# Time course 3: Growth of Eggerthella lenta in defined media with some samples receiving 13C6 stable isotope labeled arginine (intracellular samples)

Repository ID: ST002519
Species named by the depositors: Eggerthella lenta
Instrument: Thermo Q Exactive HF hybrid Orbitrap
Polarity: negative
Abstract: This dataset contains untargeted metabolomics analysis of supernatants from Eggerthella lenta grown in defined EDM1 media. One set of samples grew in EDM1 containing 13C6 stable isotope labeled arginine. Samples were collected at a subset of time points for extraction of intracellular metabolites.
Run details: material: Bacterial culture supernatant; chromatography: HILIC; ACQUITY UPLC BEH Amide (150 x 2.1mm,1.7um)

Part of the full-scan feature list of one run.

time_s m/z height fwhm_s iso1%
465 147.9470 1.3e4 45 -
465 542.8224 1.3e4 11 39
466 116.9965 2.8e4 25 -
466 164.0354 1.1e4 22 -
466 324.9084 8.8e3 9 -
466 90.0278 8.2e3 16 -
467 144.8912 4.4e4 7 -
467 158.9391 1.7e4 18 -
467 116.0125 1.2e4 11 -
467 227.8948 1.2e4 5 -
467 221.9142 1.1e4 9 -
467 61.9873 1.1e4 16 -
467 145.9417 1.0e4 49 -
467 447.8091 9.8e3 8 -
467 202.9291 5.1e4 43 -
467 275.8800 3.2e4 45 -
467 472.8338 2.6e4 11 -
467 403.8788 2.4e4 15 -
467 187.0977 1.0e4 33 -
467 192.9331 8.7e3 8 -
467 161.9031 8.6e3 6 -
467 175.8875 8.1e3 7 -
467 203.9291 8.0e3 5 -
467 194.0824 7.4e3 10 -
467 508.7830 7.4e3 6 -
468 474.8350 1.5e4 22 -
468 486.8020 8.0e3 12 -
468 103.9202 7.9e3 14 -
468 375.8440 7.7e3 7 -
469 206.9060 1.8e4 26 -
469 372.8084 1.7e4 41 -
469 92.9291 1.3e4 38 -
469 354.8291 1.1e4 21 -
469 91.0302 1.1e4 27 -
469 476.8317 1.1e4 6 -
469 127.9420 9.4e3 14 -
469 475.8379 8.6e3 4 -
469 116.2730 8.4e3 6 -
469 120.9077 7.4e3 11 -
469 113.0245 7.4e3 15 -
469 362.8757 7.1e3 6 -
471 386.8417 3.2e4 55 -
471 176.8953 9.6e3 22 -
471 203.9368 8.9e3 9 -
471 457.7990 8.8e3 7 -
472 91.0002 2.1e4 18 -
472 379.8216 1.3e4 8 -
472 189.8891 9.5e3 14 -
472 214.0819 9.1e3 6 -
473 195.9059 6.2e4 42 -
473 192.9002 3.4e4 76 -
473 119.9243 1.8e4 15 -
473 87.9254 1.2e4 14 -
473 272.8834 9.4e3 3 -
473 89.9258 7.7e3 7 -
473 453.8598 7.5e3 5 -
473 112.0235 7.4e3 10 -
474 63.9926 9.1e3 9 -
474 190.8804 8.2e3 15 -
474 174.8641 7.9e3 26 -
474 307.8967 7.4e3 7 -
474 216.8539 6.4e4 26 -
474 199.8512 4.1e4 44 14
474 335.9124 1.5e4 21 -
474 217.8541 1.4e4 16 -
474 218.8536 1.3e4 39 -
474 175.9088 9.9e3 13 -
474 130.9292 7.1e3 7 -
475 200.8590 6.4e4 20 -
475 137.8919 2.2e4 29 -
475 183.9344 1.5e4 32 -
475 311.8338 1.2e4 29 -
475 144.9341 1.0e4 6 -
475 84.9387 9.3e3 24 -
475 142.0410 8.3e3 11 -
475 256.9207 7.1e3 16 -
476 100.9158 4.9e4 4 -
476 325.8624 2.9e4 68 -
476 164.8976 2.4e4 41 -
476 121.9047 1.8e4 29 -
476 185.9113 1.7e4 8 -
476 189.9213 1.6e4 8 -
476 237.8713 1.6e4 20 -
476 230.9014 1.1e4 39 -
476 189.0882 9.9e3 7 -
476 190.9337 9.7e3 6 -
476 200.8514 9.3e3 30 -
476 110.0249 9.1e3 15 -
476 159.0663 9.1e3 21 -
476 231.9983 9.1e3 13 -
476 214.8594 8.5e3 11 -
476 170.9443 7.4e3 10 -
476 362.8759 7.2e3 6 -
476 144.8922 4.6e4 13 -
476 100.9262 4.6e4 43 -
476 115.9164 4.4e4 14 -
476 212.9110 3.2e4 27 -
476 244.8488 2.4e4 17 -
476 201.8593 1.8e4 15 -
476 295.8313 1.8e4 13 -
476 144.9183 1.7e4 20 -
476 128.0620 1.5e4 26 -
476 194.8977 1.3e4 44 -
476 115.9296 1.2e4 8 -
476 85.0044 1.1e4 20 -
476 219.9502 1.1e4 23 -
476 211.8856 1.0e4 9 -
476 324.8342 9.2e3 9 -
476 410.8240 8.8e3 42 -
476 227.8947 8.7e3 7 -
476 417.8552 8.5e3 10 -
477 102.9488 5.6e4 19 -
477 115.9255 4.1e4 31 -
477 385.8734 1.5e4 38 -
477 238.8702 1.4e4 48 -
477 148.9391 1.1e4 58 -
477 127.0149 1.0e4 21 -
477 192.8905 8.1e3 10 -
477 352.8540 7.8e3 6 -
478 119.9076 5.7e4 22 -
478 100.9516 4.6e4 5 -
478 277.8770 1.2e4 22 -
478 127.9420 8.7e3 13 -
478 90.9879 5.0e4 13 -
478 388.8422 1.9e4 14 -
478 194.8558 1.8e4 56 -
478 279.8569 1.1e4 18 -
478 183.0824 1.1e4 13 -
478 264.8820 9.5e3 5 -
478 194.0825 8.4e3 8 -
478 453.8608 8.4e3 26 -
479 135.8948 6.0e4 47 -
479 294.8311 5.0e4 38 -
479 256.8465 3.5e4 38 -
479 178.9033 2.5e4 46 -
479 100.9376 2.1e4 12 -
479 146.9339 1.2e4 13 -
479 284.8413 1.2e4 16 -
479 136.0405 1.1e4 18 -
479 112.0517 1.0e4 21 -
479 277.8286 9.2e3 25 -
479 257.8467 8.8e3 24 -
479 464.8788 8.0e3 13 -
479 436.8188 7.8e3 22 -
479 420.8687 7.4e3 6 -
479 147.9421 7.4e3 6 -
480 128.0383 8.1e3 8 -
480 340.7963 8.1e3 9 -
481 128.0631 9.9e3 4 -
481 105.0194 9.2e3 6 -
481 185.9160 8.8e3 16 -
481 143.0355 8.6e3 11 -
481 165.8945 6.2e4 61 -
481 153.8686 4.2e4 96 -
481 132.9002 2.5e4 44 -
481 101.9415 2.3e4 13 -
481 175.9303 1.8e4 32 -
481 257.8568 1.6e4 62 -
481 161.9031 1.1e4 24 -
481 175.8875 1.1e4 9 -
481 234.8199 1.0e4 16 -
481 261.8512 9.3e3 20 -
481 198.8645 8.7e3 8 -
481 258.9041 7.9e3 20 -
481 138.9070 7.8e3 9 -
482 100.9528 4.3e4 9 -
482 100.9384 1.6e4 16 -
482 165.0226 1.3e4 41 -
482 290.8540 1.3e4 25 -
482 336.8914 1.1e4 42 -
482 327.9067 8.7e3 8 -
483 155.8657 2.7e4 45 -
483 274.8914 1.3e4 75 -
483 421.8844 8.4e3 3 -
483 306.9195 7.4e3 11 -
483 66.0098 7.3e3 7 -
483 215.0745 7.3e3 4 -
483 486.8018 7.0e3 6 -
483 100.9355 3.0e4 6 -
484 115.9159 3.5e4 13 -
484 115.5702 9.6e3 9 -
484 116.2730 8.1e3 12 -
484 238.9133 8.0e3 6 -
484 110.0248 7.1e3 4 -
484 475.8376 7.0e3 9 -
485 91.0196 4.6e4 13 -
485 224.9087 3.0e4 78 -
485 212.1333 1.2e4 23 -
485 173.9672 1.2e4 19 -
485 159.0663 1.0e4 30 -
485 229.9731 9.9e3 3 -
485 162.9138 9.9e3 19 -
485 142.9443 7.6e3 7 -
485 90.0279 7.6e3 7 -
486 115.8987 6.6e4 19 -
486 115.9263 4.5e4 4 -
486 144.9309 2.3e4 4 -
486 113.0075 1.9e4 27 -
486 212.1303 1.3e4 22 -
488 212.9895 7.4e3 6 -
